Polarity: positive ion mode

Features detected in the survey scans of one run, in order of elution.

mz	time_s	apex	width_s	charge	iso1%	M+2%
676.643	919	6.5e1	8	-	-	-
559.117	919	5.1e1	6	-	-	-
537.148	919	4.9e1	4	-	-	-
584.486	919	1.4e2	11	-	-	-
636.622	919	1.1e2	14	-	-	-
568.181	919	8.8e1	5	1	55	40
619.577	919	7.7e1	13	-	-	-
423.349	919	7.6e1	19	-	-	-
408.356	919	6.6e1	4	-	-	-
366.316	919	6.5e1	13	-	-	-
245.878	919	6.3e1	10	-	-	-
670.606	919	5.8e1	13	-	-	-
519.125	919	5.6e1	6	-	-	-
286.904	919	5.4e1	14	-	-	-
556.160	919	5.3e1	3	-	-	-
528.536	919	4.8e1	5	-	-	-
790.569	919	3.6e1	4	-	-	-
429.306	919	3.2e1	4	-	-	-
554.165	920	1.2e2	6	-	-	-
551.522	920	1.2e2	15	-	-	-
598.505	920	9.9e1	13	-	-	-
589.541	920	8.3e1	6	-	-	-
555.167	920	7.1e1	4	-	-	-
541.428	920	6.4e1	16	-	-	-
379.301	920	6.2e1	17	-	-	-
412.385	920	5.7e1	9	-	-	-
641.550	920	4.2e1	2	-	-	-
702.519	920	8.8e1	9	-	-	-
426.398	920	7.5e1	15	-	-	-
434.363	920	6.2e1	22	-	-	-
397.327	920	5.8e1	4	-	-	-
649.624	920	5.3e1	4	-	-	-
716.534	920	4.7e1	17	-	-	-
141.985	921	1.4e2	9	-	-	-
476.408	921	1.3e2	4	-	-	-
539.519	921	1.2e2	5	-	-	-
453.405	921	8.8e1	5	-	-	-
499.496	921	8.5e1	19	-	-	-
494.806	921	5.9e1	8	-	-	-
394.342	921	5.9e1	5	-	-	-
645.598	921	5.8e1	10	-	-	-
619.431	921	4.6e1	5	-	-	-
554.548	921	1.3e2	22	1	51	-
575.526	921	1.1e2	4	-	-	-
502.426	921	1.1e2	4	-	-	-
465.408	921	1.0e2	18	-	-	-
396.338	921	9.5e1	10	-	-	-
469.447	921	9.2e1	7	-	-	-
401.280	921	7.4e1	6	-	-	-
684.607	921	6.7e1	7	-	-	-
616.447	921	5.6e1	6	-	-	-
700.654	921	3.8e1	9	-	-	-
593.557	922	9.7e1	3	-	-	-
141.960	922	9.1e1	14	-	-	-
585.489	922	8.3e1	8	-	-	-
455.426	922	8.3e1	18	-	-	-
451.394	922	7.4e1	5	-	-	-
485.377	922	7.3e1	10	-	-	-
746.546	922	6.7e1	13	-	-	-
408.350	922	6.3e1	2	-	-	-
698.609	922	5.1e1	8	-	-	-
751.499	922	3.8e1	3	-	-	-
563.520	922	1.2e2	13	-	-	-
600.530	922	1.2e2	6	1	60	-
531.454	922	9.8e1	20	-	-	-
422.365	922	9.1e1	28	-	-	-
557.468	922	8.5e1	18	-	-	-
614.457	922	8.3e1	4	-	-	-
439.390	922	7.6e1	7	-	-	-
426.392	922	7.4e1	9	-	-	-
623.605	922	7.0e1	5	-	-	-
666.668	922	5.6e1	10	-	-	-
420.351	922	5.1e1	20	-	-	-
651.648	922	4.9e1	5	-	-	-
100.961	922	3.6e1	9	-	-	-
707.477	922	3.3e1	5	-	-	-
117.960	922	3.2e1	7	-	-	-
479.430	923	1.1e2	45	-	-	-
503.418	923	8.1e1	3	-	-	-
435.360	923	6.7e1	9	-	-	-
421.348	923	6.3e1	12	-	-	-
643.571	923	5.8e1	7	-	-	-
690.659	923	5.5e1	13	-	-	-
663.637	923	4.6e1	3	-	-	-
393.318	923	3.5e1	5	-	-	-
559.493	923	9.3e1	7	-	-	-
491.431	923	8.4e1	5	-	-	-
500.504	923	6.7e1	19	-	-	-
443.329	923	5.7e1	7	-	-	-
414.391	923	5.4e1	6	-	-	-
472.480	923	4.6e1	4	-	-	-
458.466	923	4.2e1	4	-	-	-
533.360	923	3.8e1	7	-	-	-
554.543	924	1.5e2	5	-	-	-
568.565	924	1.4e2	9	1	57	-
571.476	924	1.2e2	7	-	-	-
284.909	924	1.1e2	37	-	-	-
451.388	924	8.5e1	10	-	-	-
513.507	924	8.3e1	14	-	-	-
475.395	924	7.1e1	11	-	-	-
674.637	924	6.9e1	7	-	-	-
165.992	924	6.4e1	26	-	-	-
473.368	924	6.1e1	3	-	-	-
302.896	924	5.3e1	12	-	-	-
291.251	924	4.0e1	8	-	-	-
611.516	924	3.7e1	3	-	-	-
655.578	924	3.4e1	4	-	-	-
584.496	924	1.3e2	4	-	-	-
456.444	924	1.3e2	25	-	-	-
607.585	924	9.9e1	6	-	-	-
453.408	924	9.9e1	22	-	-	-
142.992	924	7.8e1	24	-	-	-
485.481	924	7.6e1	6	-	-	-
448.377	924	7.1e1	13	-	-	-
514.520	924	5.9e1	19	-	-	-
539.408	924	4.5e1	5	-	-	-
744.544	924	4.0e1	7	-	-	-
671.602	924	3.2e1	3	-	-	-
582.574	925	1.4e2	9	-	-	-
467.430	925	9.7e1	4	-	-	-
449.376	925	5.9e1	9	-	-	-
273.168	925	4.1e1	20	-	-	-
502.428	925	1.2e2	19	-	-	-
440.411	925	1.1e2	5	-	-	-
612.532	925	1.0e2	4	-	-	-
408.355	925	8.5e1	9	-	-	-
568.463	925	8.3e1	14	-	-	-
394.336	925	5.8e1	6	-	-	-
472.473	925	5.7e1	10	-	-	-
659.615	925	4.6e1	7	-	-	-
710.618	925	3.9e1	5	-	-	-
435.354	926	7.0e1	3	-	-	-
412.378	926	6.7e1	12	-	-	-
501.396	926	6.6e1	7	-	-	-
515.413	926	6.2e1	7	-	-	-
790.578	926	5.7e1	6	-	-	-
457.337	926	5.5e1	7	-	-	-
597.488	926	5.3e1	5	-	-	-
629.568	926	5.2e1	7	-	-	-
648.615	926	1.2e2	6	1	56	-
445.324	926	9.1e1	5	-	-	-
499.489	926	9.1e1	7	-	-	-
640.569	926	7.3e1	9	-	-	-
411.355	926	6.9e1	24	-	-	-
668.586	926	6.2e1	3	-	-	-
428.408	926	6.2e1	7	-	-	-
446.359	926	5.7e1	10	-	-	-
149.026	926	5.2e1	18	-	-	-
368.311	926	3.7e1	4	-	-	-
688.500	926	3.5e1	3	-	-	-
493.448	927	1.4e2	40	-	-	-
182.963	927	1.4e2	4	-	-	-
598.517	927	1.3e2	5	-	-	-
603.553	927	8.7e1	5	-	-	-
684.614	927	6.8e1	4	-	-	-
425.367	927	6.1e1	4	-	-	-
611.615	927	5.6e1	12	-	-	-
427.387	927	5.5e1	4	-	-	-
469.439	927	1.2e2	16	-	-	-
477.408	927	9.8e1	8	-	-	-
531.457	927	9.3e1	3	-	-	-
455.424	927	7.5e1	7	-	-	-
474.399	927	7.2e1	8	-	-	-
486.494	927	6.4e1	3	-	-	-
690.653	927	6.1e1	6	-	-	-
686.633	927	5.6e1	13	-	-	-
696.610	927	4.8e1	3	-	-	-
443.436	927	4.0e1	12	-	-	-
339.267	927	3.2e1	8	-	-	-
656.584	928	9.4e1	6	-	-	-
626.549	928	8.2e1	7	-	-	-
449.379	928	7.4e1	5	-	-	-
688.636	928	6.5e1	5	-	-	-
391.290	928	6.2e1	10	-	-	-
357.262	928	6.0e1	5	-	-	-
569.578	928	5.3e1	5	-	-	-
457.345	928	5.2e1	6	-	-	-
702.669	928	4.9e1	12	-	-	-
665.655	928	4.4e1	7	-	-	-
638.529	928	4.2e1	4	-	-	-
291.250	928	4.1e1	4	-	-	-
577.539	928	1.2e2	10	-	-	-
610.610	928	1.2e2	8	-	-	-
609.603	928	9.4e1	13	-	-	-
499.397	928	6.9e1	6	-	-	-
282.276	928	6.5e1	14	-	-	-
460.377	928	6.4e1	8	-	-	-
542.559	928	4.8e1	5	-	-	-
675.644	928	4.6e1	11	-	-	-
790.561	928	4.5e1	4	1	78	-
681.584	928	4.0e1	7	-	-	-
406.332	928	3.1e1	4	-	-	-
542.448	929	1.4e2	8	-	-	-
555.549	929	8.1e1	4	-	-	-
445.318	929	8.0e1	3	-	-	-
489.403	929	7.4e1	6	-	-	-
661.617	929	6.3e1	5	-	-	-
692.681	929	4.5e1	9	-	-	-
367.313	929	4.0e1	5	-	-	-
351.269	929	3.7e1	6	-	-	-
